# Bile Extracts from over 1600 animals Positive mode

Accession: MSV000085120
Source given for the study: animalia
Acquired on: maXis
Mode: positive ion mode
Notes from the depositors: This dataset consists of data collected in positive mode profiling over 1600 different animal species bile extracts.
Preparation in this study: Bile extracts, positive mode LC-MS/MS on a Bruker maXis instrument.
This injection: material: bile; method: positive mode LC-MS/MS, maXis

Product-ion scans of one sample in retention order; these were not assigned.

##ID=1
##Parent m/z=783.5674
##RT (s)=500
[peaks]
	(184.074;100)
	(413.262;12)
	(393.300;11)
	(394.299;4)
	(389.310;3)
	(146.983;3)
	(414.286;2)
	(185.077;2)

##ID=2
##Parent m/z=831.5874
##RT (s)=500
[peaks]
	(184.074;100)
	(413.262;71)
	(441.297;47)
	(414.268;24)
	(652.602;18)
	(413.218;15)
	(776.586;11)
	(442.303;10)
	(441.225;9)
	(442.272;9)
	(146.980;8)
	(185.079;8)
	(427.284;5)
	(443.323;5)
	(443.353;5)
	(158.961;5)
	(653.624;4)
	(200.948;4)
	(184.017;4)
	(429.296;3)
	(454.268;3)
	(302.151;3)

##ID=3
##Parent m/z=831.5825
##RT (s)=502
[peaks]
	(184.073;100)
	(441.292;20)
	(776.594;20)
	(413.265;19)
	(652.600;15)
	(226.950;9)
	(425.332;8)
	(427.277;8)
	(442.300;7)
	(184.011;6)
	(301.133;6)
	(413.228;5)
	(185.075;5)
	(426.337;5)
	(414.246;5)
	(414.279;4)
	(146.984;4)
	(777.569;4)
	(443.319;4)
	(125.005;4)
	(421.337;4)
	(439.280;4)

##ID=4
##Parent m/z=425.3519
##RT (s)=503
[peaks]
	(425.357;100)
	(184.890;15)
	(405.369;5)
	(375.298;5)

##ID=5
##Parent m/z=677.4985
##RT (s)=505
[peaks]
	(184.074;100)
	(677.497;45)
	(200.955;18)
	(158.967;7)
	(470.339;5)
	(161.137;4)
	(237.133;4)
	(603.388;4)
	(675.494;4)
	(185.071;3)
	(336.967;3)
	(674.499;3)
	(445.324;3)
	(674.543;3)
	(675.355;3)
	(147.121;3)
	(275.124;3)
	(285.840;3)
	(247.193;3)
	(227.108;3)
	(441.288;3)
	(226.193;3)

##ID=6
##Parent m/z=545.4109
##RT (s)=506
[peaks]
	(543.441;100)
	(184.892;91)
	(293.139;65)
	(543.384;62)
	(127.040;57)
	(194.089;41)
	(226.873;40)
	(231.089;39)
	(149.104;37)
	(271.017;37)
	(320.847;36)
	(221.183;35)
	(359.319;33)
	(417.346;33)

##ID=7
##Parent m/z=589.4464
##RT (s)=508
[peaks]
	(589.447;100)
	(587.472;13)
	(252.878;11)
	(587.427;9)
	(184.889;7)
	(190.907;5)
	(199.095;5)
	(281.300;5)
	(188.066;4)
	(417.363;3)
	(457.325;3)
	(198.127;3)
	(574.436;3)
	(207.188;3)
	(252.850;3)
	(457.429;3)
	(457.234;3)

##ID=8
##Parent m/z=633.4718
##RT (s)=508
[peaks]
	(633.471;100)
	(631.450;7)
	(226.945;6)
	(631.520;6)
	(179.071;5)
	(615.459;5)
	(171.063;5)
	(184.070;4)
	(559.427;4)
	(294.860;3)
	(630.512;3)
	(125.101;3)
	(463.376;3)
	(408.295;3)
	(235.120;3)
	(308.192;3)
	(464.395;3)
	(213.105;3)
	(599.437;3)
	(630.459;3)

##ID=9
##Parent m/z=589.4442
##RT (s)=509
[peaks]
	(589.447;100)
	(587.432;11)
	(587.460;10)
	(127.037;5)
	(463.303;4)
	(171.069;3)
	(184.068;3)
	(188.058;3)
	(587.553;3)
	(191.132;2)
	(497.341;2)
	(177.130;2)
	(444.354;2)
	(362.197;2)
	(587.161;2)
	(111.008;2)
	(216.900;2)
	(216.985;2)

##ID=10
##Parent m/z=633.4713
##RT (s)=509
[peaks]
	(633.472;100)
	(226.955;16)
	(158.962;13)
	(631.447;5)
	(294.940;4)
	(97.108;3)
	(511.365;3)
	(207.216;3)
	(308.927;3)
	(202.841;3)
	(174.070;3)
	(346.797;3)
	(518.326;3)
	(197.049;3)
	(237.154;3)
	(221.150;3)
	(503.392;3)

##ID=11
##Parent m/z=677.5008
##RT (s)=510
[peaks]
	(677.499;100)
	(184.071;78)
	(200.949;37)
	(675.499;13)
	(675.566;9)
	(171.110;8)
	(216.919;6)
	(674.493;6)
	(675.367;5)
	(132.934;5)
	(526.332;5)
	(446.855;5)
	(148.010;5)
	(511.379;5)
	(270.990;5)
	(412.092;5)
	(443.315;5)

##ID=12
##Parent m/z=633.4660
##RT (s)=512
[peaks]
	(633.472;100)
	(226.952;18)
	(631.475;9)
	(158.964;8)
	(226.879;6)
	(631.548;6)
	(631.407;5)
	(352.087;4)
	(133.101;4)
	(227.854;4)
	(362.865;4)
	(254.049;4)
	(197.052;4)
	(127.033;4)
	(535.418;4)
	(227.964;4)
	(630.472;4)
	(240.977;3)
	(567.367;3)
	(514.485;3)
	(184.075;3)
	(567.425;3)

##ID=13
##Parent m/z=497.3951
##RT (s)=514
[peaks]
	(497.397;100)
	(158.965;22)
	(226.951;9)
	(495.366;7)
	(455.296;6)
	(457.344;6)
	(456.317;5)
	(397.317;5)
	(431.372;5)
	(182.902;5)
	(182.066;4)
	(346.777;4)
	(104.114;4)
	(453.364;4)
	(337.245;4)
	(337.041;4)

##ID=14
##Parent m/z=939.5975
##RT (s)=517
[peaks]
	(939.596;100)
	(226.957;4)
	(937.585;4)
	(184.073;3)
	(441.299;3)
	(505.392;2)
	(252.862;2)
	(200.955;2)
	(661.385;2)
	(336.934;2)
	(294.932;1)
	(662.356;1)
	(443.303;1)
	(362.874;1)
	(397.168;1)
	(520.423;1)
	(219.175;1)
	(416.180;1)
	(521.382;1)
	(563.230;1)
	(306.989;1)
	(329.036;1)

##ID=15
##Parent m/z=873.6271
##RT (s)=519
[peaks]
	(441.296;100)
	(455.313;89)
	(456.316;21)
	(442.297;17)
	(226.952;13)
	(184.071;10)
	(200.951;9)
	(455.221;8)
	(457.336;7)
	(443.284;7)
	(459.385;7)
	(453.323;6)
	(441.175;5)
	(329.177;4)
	(869.469;4)
	(457.265;4)
	(362.920;3)
	(417.371;3)
	(439.284;3)
	(326.906;3)
	(253.253;3)
	(461.375;3)

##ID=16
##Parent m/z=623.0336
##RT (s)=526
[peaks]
	(540.001;100)
	(623.029;72)
	(477.988;50)
	(558.019;29)
	(475.994;28)
	(393.960;27)
	(415.968;24)
	(455.985;19)
	(413.980;15)
	(331.955;14)
	(216.917;11)
	(416.959;11)
	(353.954;10)
	(289.940;10)
	(351.966;9)
	(621.464;9)
	(333.934;8)
	(541.013;8)
	(204.974;8)
	(620.503;8)
	(476.993;7)
	(226.945;7)

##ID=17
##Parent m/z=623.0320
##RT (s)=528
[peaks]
	(540.004;100)
	(623.031;90)
	(477.982;44)
	(393.969;42)
	(558.017;40)
	(455.989;19)
	(351.963;17)
	(413.962;17)
	(331.955;16)
	(289.935;16)
	(541.021;15)
	(415.961;14)
	(475.967;12)
	(226.948;12)
	(475.990;12)
	(373.959;10)
	(329.961;10)
	(290.928;9)
	(416.964;8)
	(621.410;7)
	(269.939;7)
	(353.958;7)

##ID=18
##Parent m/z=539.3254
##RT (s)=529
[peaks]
	(539.329;100)
	(200.953;25)
	(469.317;11)
	(184.887;11)
	(471.337;11)
	(135.004;10)
	(536.614;9)
	(256.251;8)
	(537.277;6)
	(537.612;6)
	(121.091;5)
	(171.001;5)
	(318.267;5)
	(200.913;5)
	(537.345;5)
	(278.256;4)

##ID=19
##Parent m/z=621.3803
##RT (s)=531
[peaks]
	(313.178;100)
	(553.387;41)
	(540.003;41)
	(477.985;22)
	(554.392;19)
	(558.012;16)
	(314.182;15)
	(393.974;14)
	(455.989;11)
	(475.990;10)
	(413.977;9)
	(331.948;9)
	(351.949;8)
	(393.935;8)
	(263.194;8)
	(289.949;6)
	(290.920;6)
	(291.935;5)
	(415.966;5)
	(619.461;5)
	(315.163;5)
	(539.927;4)

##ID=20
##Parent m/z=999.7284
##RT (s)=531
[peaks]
	(553.387;100)
	(313.181;70)
	(554.393;34)
	(314.181;14)
	(555.393;10)
	(263.197;5)
	(315.177;3)
	(556.391;3)
	(554.296;3)
	(471.347;2)
	(469.330;2)

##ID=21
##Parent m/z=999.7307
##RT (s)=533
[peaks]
	(553.384;100)
	(313.181;77)
	(554.395;35)
	(314.184;25)
	(996.624;13)
	(555.408;9)
	(997.577;8)
	(995.617;8)
	(263.203;8)
	(200.957;7)
	(555.367;7)
	(226.952;7)
	(313.126;6)
	(216.927;6)
	(313.077;6)
	(471.347;6)
	(995.565;5)
	(455.312;5)
	(469.334;4)
	(315.195;4)
	(315.165;4)
	(263.173;4)

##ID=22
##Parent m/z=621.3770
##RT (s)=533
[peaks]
	(540.005;100)
	(313.181;87)
	(553.389;40)
	(558.019;34)
	(456.000;32)
	(477.990;30)
	(331.955;24)
	(475.990;21)
	(314.185;18)
	(393.967;18)
	(415.966;15)
	(554.397;15)
	(411.961;14)
	(413.965;14)
	(619.453;13)
	(289.934;12)
	(287.941;10)
	(292.929;10)
	(373.975;10)
	(263.195;10)
	(395.969;10)
	(559.018;9)

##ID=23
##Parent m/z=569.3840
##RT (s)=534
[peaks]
	(569.384;100)
	(226.952;10)
	(158.966;9)
	(252.881;6)
	(567.420;4)
	(200.954;4)
	(184.889;3)
	(184.069;2)
	(402.208;2)
	(329.178;2)
	(133.105;2)
	(401.195;2)
	(159.108;2)
	(195.088;2)
	(252.803;2)
	(300.816;2)
	(499.407;2)
	(246.106;2)
	(433.346;2)
	(258.167;2)
	(270.882;2)
	(402.399;2)

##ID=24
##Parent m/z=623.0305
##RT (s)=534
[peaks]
	(540.008;100)
	(623.035;91)
	(313.179;31)
	(393.968;31)
	(553.395;24)
	(455.989;24)
	(558.009;23)
	(477.986;23)
	(415.973;21)
	(413.979;20)
	(475.996;17)
	(331.951;12)
	(554.412;11)
	(541.020;11)
	(621.465;11)
	(287.940;10)
	(289.937;10)
	(269.940;10)
	(226.953;9)
	(414.948;9)
	(540.998;9)
	(415.927;9)

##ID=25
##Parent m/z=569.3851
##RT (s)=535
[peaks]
	(569.378;100)
	(226.948;20)
	(158.964;20)
	(184.890;15)
	(200.950;10)
	(401.192;7)
	(511.378;6)
	(283.260;6)
	(310.319;5)
	(537.368;5)
	(500.365;5)
	(220.172;5)
	(320.863;5)
	(125.125;5)
	(566.326;5)
	(105.052;4)
	(284.794;4)
	(371.225;4)

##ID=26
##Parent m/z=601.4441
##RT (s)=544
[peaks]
	(601.446;100)
	(599.506;33)
	(599.474;30)
	(226.952;28)
	(158.964;27)
	(200.955;27)
	(599.418;17)
	(433.243;16)
	(135.005;15)
	(200.928;9)
	(270.974;9)
	(533.414;8)
	(485.347;7)
	(158.022;7)
	(163.004;7)
	(400.301;7)
	(541.434;6)
	(184.863;6)
	(258.910;6)
	(326.897;6)
	(264.942;5)
	(559.637;5)

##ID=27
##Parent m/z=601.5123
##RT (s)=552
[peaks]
	(601.506;100)
	(599.507;33)
	(226.953;32)
	(200.954;24)
	(599.453;22)
	(598.453;12)
	(599.411;12)
	(598.495;10)
	(158.965;10)
	(419.346;9)
	(541.493;8)
	(541.413;8)
	(158.945;7)
	(149.030;6)
	(291.097;6)
	(277.180;6)
	(270.974;6)
	(176.027;6)
	(319.246;6)
	(599.351;5)
	(209.123;5)

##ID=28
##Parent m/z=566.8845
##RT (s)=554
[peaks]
	(226.951;100)
	(158.961;41)
	(564.362;7)
	(294.944;6)
	(135.004;6)
	(499.378;6)
	(564.464;6)
	(226.878;6)
	(499.338;5)
	(227.962;5)
	(519.455;5)
	(151.147;5)
	(113.086;4)
	(287.245;4)
	(319.260;4)

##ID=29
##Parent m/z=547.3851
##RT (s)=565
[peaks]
	(547.383;100)
	(545.465;90)
	(184.889;52)
	(379.202;51)
	(305.124;50)
	(192.993;37)
	(545.372;34)
	(216.910;28)
	(163.057;26)
	(306.128;26)
	(507.424;22)
	(509.030;22)
	(323.149;21)
	(481.254;21)
	(95.080;21)

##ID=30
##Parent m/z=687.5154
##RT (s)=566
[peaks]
	(687.521;100)
	(685.538;23)
	(685.575;23)
	(685.434;21)
	(685.488;13)
	(226.945;11)
	(685.391;9)
	(684.510;9)
	(685.324;6)
	(216.918;6)
	(218.931;6)
	(571.466;6)
	(98.047;5)
	(254.940;5)
	(196.099;5)
	(213.157;5)

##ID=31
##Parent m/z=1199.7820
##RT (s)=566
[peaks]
	(1199.777;100)
	(1197.789;9)
	(1197.716;8)
	(1197.656;2)
	(675.359;2)
	(226.952;2)
	(260.166;2)
	(625.821;2)

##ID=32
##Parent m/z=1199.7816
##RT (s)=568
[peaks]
	(1199.776;100)
	(1197.670;3)
	(1197.763;3)
	(644.887;2)
	(352.891;2)
	(216.903;2)
	(733.329;2)
	(436.106;2)

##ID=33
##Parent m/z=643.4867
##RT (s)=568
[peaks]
	(643.495;100)
	(641.549;17)
	(226.954;11)
	(134.999;10)
	(200.952;7)
	(573.235;5)
	(641.446;4)
	(335.249;4)

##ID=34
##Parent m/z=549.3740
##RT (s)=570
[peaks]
	(216.919;100)
	(281.283;97)
	(218.915;95)
	(105.061;80)
	(546.412;79)
	(306.874;77)
	(298.347;75)
	(546.484;69)
	(547.465;68)
	(547.305;64)
	(176.995;63)
	(520.538;63)
	(296.336;62)

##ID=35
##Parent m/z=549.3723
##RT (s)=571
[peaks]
	(549.370;100)
	(216.925;95)
	(305.127;55)
	(547.366;53)
	(299.330;38)
	(158.972;37)
	(193.007;37)
	(162.998;36)
	(183.073;36)
	(546.464;36)
	(299.354;35)
	(547.448;34)
	(153.131;34)
	(95.090;32)
	(481.245;32)
	(410.998;31)

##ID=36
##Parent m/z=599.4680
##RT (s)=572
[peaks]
	(599.461;100)
	(200.952;25)
	(597.509;21)
	(158.965;21)
	(226.951;20)
	(597.479;19)
	(311.292;7)
	(268.934;7)
	(200.922;7)
	(597.305;7)
	(270.978;7)
	(206.895;7)
	(190.920;6)
	(161.020;6)
	(596.599;5)
	(277.161;5)
	(326.854;5)
	(336.926;5)
	(597.571;5)
	(260.896;5)
	(418.965;5)
	(207.136;5)

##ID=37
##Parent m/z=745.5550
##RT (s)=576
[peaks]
	(745.560;100)
	(200.951;33)
	(743.489;14)
	(743.440;11)
	(336.927;9)
	(226.943;8)
	(742.458;7)
	(218.924;6)
	(539.427;6)
	(270.979;5)
	(158.963;5)
	(743.623;5)
	(404.921;4)
	(216.923;4)
	(135.005;4)
	(741.462;4)
	(742.531;4)
	(699.554;3)
	(177.072;3)
	(467.244;3)
	(275.197;3)
	(630.244;3)

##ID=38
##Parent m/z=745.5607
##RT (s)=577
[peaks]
	(745.555;100)
	(200.953;16)
	(743.488;10)
	(226.951;8)
	(743.426;8)
	(743.593;6)
	(270.979;5)
	(158.966;5)
	(135.004;5)
	(539.442;4)
	(336.919;4)
	(742.457;4)
	(742.406;3)
	(134.016;3)
	(540.435;3)
	(742.566;3)
	(268.950;3)
	(404.912;3)
	(709.443;3)
	(541.419;2)
	(645.523;2)
	(446.210;2)

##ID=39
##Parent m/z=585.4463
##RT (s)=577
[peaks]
	(585.453;100)
	(529.381;17)
	(583.508;11)
	(485.355;8)
	(583.455;7)
	(299.113;6)
	(511.367;5)
	(243.014;5)
	(216.931;5)
	(317.005;5)
	(583.418;4)
	(541.397;4)
	(226.946;4)
	(99.081;4)
	(515.427;4)
	(209.081;4)

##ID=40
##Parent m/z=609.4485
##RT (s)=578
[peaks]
	(200.949;100)
	(341.214;78)
	(609.452;35)
	(135.006;25)
	(342.193;13)
	(336.925;12)
	(342.219;10)
	(539.440;10)
	(341.148;10)
	(226.949;8)
	(291.225;7)
	(213.104;6)
	(270.956;6)
	(607.516;6)
	(606.473;6)
	(184.030;5)
	(268.937;5)
	(282.868;5)
	(341.112;5)
	(218.926;4)
	(471.391;4)
	(607.409;4)

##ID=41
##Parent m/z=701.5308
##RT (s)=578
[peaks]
	(701.530;100)
	(226.952;56)
	(158.964;12)
	(699.578;9)
	(699.537;6)
	(294.936;5)
	(563.389;4)
	(699.466;3)
	(564.359;3)
	(430.900;3)
	(569.381;3)
	(639.512;2)
	(698.563;2)
	(698.361;2)
	(663.514;2)
	(699.396;2)
	(631.551;2)
	(396.803;2)
	(226.855;2)
	(393.279;2)
	(567.488;2)
	(362.923;2)

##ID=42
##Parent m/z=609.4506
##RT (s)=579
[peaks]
	(341.209;100)
	(200.955;45)
	(342.214;33)
	(135.002;16)
	(226.935;9)
	(158.968;7)
	(343.200;7)
	(292.230;6)
	(539.432;6)
	(341.128;6)
	(336.925;6)
	(607.441;5)
	(209.117;5)
	(270.950;5)
	(291.224;5)
	(475.154;4)
	(340.350;4)
	(343.129;4)
	(153.043;4)
	(202.988;4)

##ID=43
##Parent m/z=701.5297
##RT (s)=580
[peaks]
	(701.532;100)
	(226.951;34)
	(158.965;11)
	(699.587;4)
	(699.560;4)
	(294.936;4)
	(362.917;4)
	(563.393;3)
	(430.913;2)
	(698.527;2)
	(564.396;2)
	(699.499;2)
	(226.890;2)
	(699.436;2)
	(159.956;2)
	(200.951;2)
	(567.465;2)
	(191.027;2)
	(134.995;2)
	(453.313;1)
	(249.194;1)
	(245.003;1)

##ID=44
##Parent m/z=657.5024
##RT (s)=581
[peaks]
	(657.504;100)
	(655.562;8)
	(226.953;5)
	(216.923;4)
	(654.541;2)
	(200.954;2)
	(226.922;2)
	(135.001;1)
	(455.392;1)
	(569.497;1)
	(436.342;1)
	(228.943;1)

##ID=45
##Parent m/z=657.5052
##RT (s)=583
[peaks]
	(657.501;100)
	(655.547;6)
	(216.921;5)
	(226.949;3)
	(158.966;3)
	(654.522;3)
	(531.362;2)
	(322.993;1)
	(455.389;1)
	(248.885;1)
	(361.241;1)
	(654.441;1)
	(249.941;1)
	(199.997;1)

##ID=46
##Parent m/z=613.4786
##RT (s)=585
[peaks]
	(613.480;100)
	(611.534;17)
	(216.924;10)
	(239.098;8)
	(299.059;7)
	(226.952;7)
	(355.066;6)
	(285.011;5)
	(135.001;4)
	(300.068;4)
	(270.974;4)
	(242.087;4)
	(284.989;4)
	(158.963;3)
	(421.016;3)
	(168.066;3)
	(239.074;3)
	(150.052;3)
	(419.971;3)
	(356.055;3)
	(342.217;3)
	(167.042;2)

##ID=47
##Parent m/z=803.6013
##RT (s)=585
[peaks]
	(803.601;100)
	(226.951;80)
	(184.069;33)
	(158.964;27)
	(270.980;12)
	(294.936;10)
	(667.584;10)
	(244.984;9)
	(362.930;9)
	(324.900;9)
	(216.924;9)
	(200.954;9)
	(310.938;8)
	(260.939;8)
	(184.042;8)
	(396.873;8)
	(530.791;7)
	(799.651;7)
	(542.989;6)
	(268.936;6)
	(279.148;6)
	(336.919;6)

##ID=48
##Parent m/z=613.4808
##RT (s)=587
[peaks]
	(613.480;100)
	(135.002;8)
	(270.976;7)
	(611.533;6)
	(216.920;4)
	(300.046;4)
	(200.951;4)
	(357.058;3)
	(610.521;3)
	(487.350;3)
	(226.945;3)
	(303.113;3)
	(611.445;2)
	(106.957;2)
	(254.055;2)
	(286.016;2)
	(356.069;2)
	(168.056;2)

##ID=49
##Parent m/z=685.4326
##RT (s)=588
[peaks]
	(685.433;100)

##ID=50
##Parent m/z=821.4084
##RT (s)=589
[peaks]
	(685.433;100)
	(686.437;48)
	(687.443;13)
	(687.369;4)

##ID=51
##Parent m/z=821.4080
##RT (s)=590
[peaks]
	(685.435;100)
	(686.441;51)
	(687.435;12)
	(226.951;5)
	(158.154;4)
	(216.906;3)
	(685.257;3)
	(156.132;3)
	(686.220;3)
	(726.415;2)
	(726.480;2)

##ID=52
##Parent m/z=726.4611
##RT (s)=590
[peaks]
	(685.432;100)
	(686.435;46)
	(687.440;10)

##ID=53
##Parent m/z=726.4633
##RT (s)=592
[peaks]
	(685.433;100)
	(686.437;44)
	(687.440;11)

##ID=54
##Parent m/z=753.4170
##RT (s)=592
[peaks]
	(685.431;100)
	(686.430;49)
	(226.946;17)
	(216.919;12)
	(687.409;10)
	(218.926;9)
	(158.965;8)
	(495.256;8)
	(726.464;8)
	(686.326;8)
	(615.488;7)
	(270.925;6)
	(687.460;6)
	(607.396;6)
	(751.571;5)
	(445.259;5)
	(608.383;5)
	(685.236;5)
	(442.248;5)
	(694.516;5)
	(276.954;5)

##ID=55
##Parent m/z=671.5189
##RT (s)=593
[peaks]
	(671.521;100)
	(669.566;10)
	(669.529;6)
	(158.965;6)
	(135.002;5)
	(270.979;4)
	(604.526;4)
	(668.554;3)
	(172.987;3)
	(176.065;3)
	(396.990;3)
	(202.990;3)
	(614.537;3)
	(533.428;2)
	(265.961;2)
	(601.561;2)
	(139.042;2)
	(667.565;2)

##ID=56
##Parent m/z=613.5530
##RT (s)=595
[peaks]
	(613.550;100)
	(216.922;16)
	(158.966;13)
	(270.976;10)
	(135.010;8)
	(611.523;8)
	(239.096;6)
	(107.967;5)
	(242.012;5)
	(610.513;5)
	(611.489;5)
	(122.968;4)

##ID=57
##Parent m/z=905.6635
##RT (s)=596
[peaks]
	(905.675;100)
	(226.953;77)
	(430.906;27)
	(362.930;25)
	(498.909;14)
	(158.967;13)
	(227.960;10)
	(294.941;8)
	(216.919;8)
	(270.970;7)
	(200.958;7)
	(685.415;6)
	(364.928;6)
	(175.955;6)
	(244.963;6)
	(362.894;6)
	(686.439;5)
	(226.906;5)
	(488.876;5)
	(776.597;5)
	(363.923;5)
	(779.637;5)

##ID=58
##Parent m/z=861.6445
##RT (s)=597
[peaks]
	(861.647;100)
	(226.954;21)
	(198.127;12)
	(216.922;6)
	(158.970;5)
	(362.909;4)
	(218.920;4)
	(226.893;4)
	(352.898;3)
	(199.128;3)
	(859.618;3)
	(513.869;3)
	(298.021;3)
	(593.351;2)
	(686.443;2)
	(825.643;2)
	(420.879;2)
	(230.912;2)
	(135.003;2)
	(422.882;2)
	(523.964;2)
	(669.517;2)

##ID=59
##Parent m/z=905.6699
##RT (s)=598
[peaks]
	(226.953;100)
	(905.662;38)
	(430.909;26)
	(362.926;26)
	(158.968;14)
	(498.902;14)
	(294.934;13)
	(216.927;6)
	(685.437;6)
	(200.952;5)
	(837.688;4)
	(218.914;4)
	(247.153;4)
	(686.421;4)
	(761.493;4)
	(270.981;4)
	(474.955;4)
	(175.037;4)
	(312.102;4)
	(734.529;4)
	(118.083;4)
	(466.789;4)

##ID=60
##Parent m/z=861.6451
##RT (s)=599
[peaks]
	(861.642;100)
	(226.944;35)
	(198.125;27)
	(216.923;17)
	(158.966;9)
	(218.919;8)
	(135.002;8)
	(388.854;7)
	(859.620;7)
	(284.899;7)
	(420.877;6)
	(362.915;6)
	(270.975;6)
	(244.984;6)
	(301.181;5)
	(226.904;5)
	(200.932;5)
	(319.010;5)
	(857.673;4)
	(199.118;4)
	(217.095;4)
	(722.431;4)

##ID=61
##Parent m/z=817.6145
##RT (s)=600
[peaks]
	(817.612;100)
	(226.952;11)
	(685.438;10)
	(270.977;8)
	(216.923;5)
	(135.003;4)
	(410.843;3)
	(362.915;3)
	(519.322;3)
	(685.385;3)
	(243.933;3)
	(184.066;3)
	(338.967;3)
	(200.950;2)
	(352.887;2)
	(686.344;2)
	(320.955;2)
	(749.610;2)
	(474.927;2)
	(815.488;2)
	(216.863;2)
	(413.014;2)

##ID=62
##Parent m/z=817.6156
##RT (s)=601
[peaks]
	(817.618;100)
	(226.949;15)
	(685.433;11)
	(216.927;7)
	(184.069;6)
	(158.966;5)
	(270.946;5)
	(270.985;5)
	(474.912;4)
	(352.894;4)
	(362.916;4)
	(135.002;3)
	(158.191;3)
	(749.465;2)
	(686.431;2)
	(164.922;2)
	(226.908;2)
	(276.874;2)
	(555.451;2)
	(685.512;2)
	(153.139;2)
	(153.082;2)

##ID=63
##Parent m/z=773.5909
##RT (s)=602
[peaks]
	(773.588;100)
	(226.951;33)
	(158.965;12)
	(294.928;4)
	(362.934;4)
	(200.943;4)
	(771.659;3)
	(216.926;3)
	(430.925;2)
	(567.457;2)
	(227.953;2)
	(637.482;2)
	(312.000;2)
	(497.439;2)
	(363.933;1)
	(771.436;1)
	(305.261;1)
	(146.978;1)
	(243.125;1)
	(298.029;1)
	(281.096;1)
	(312.047;1)
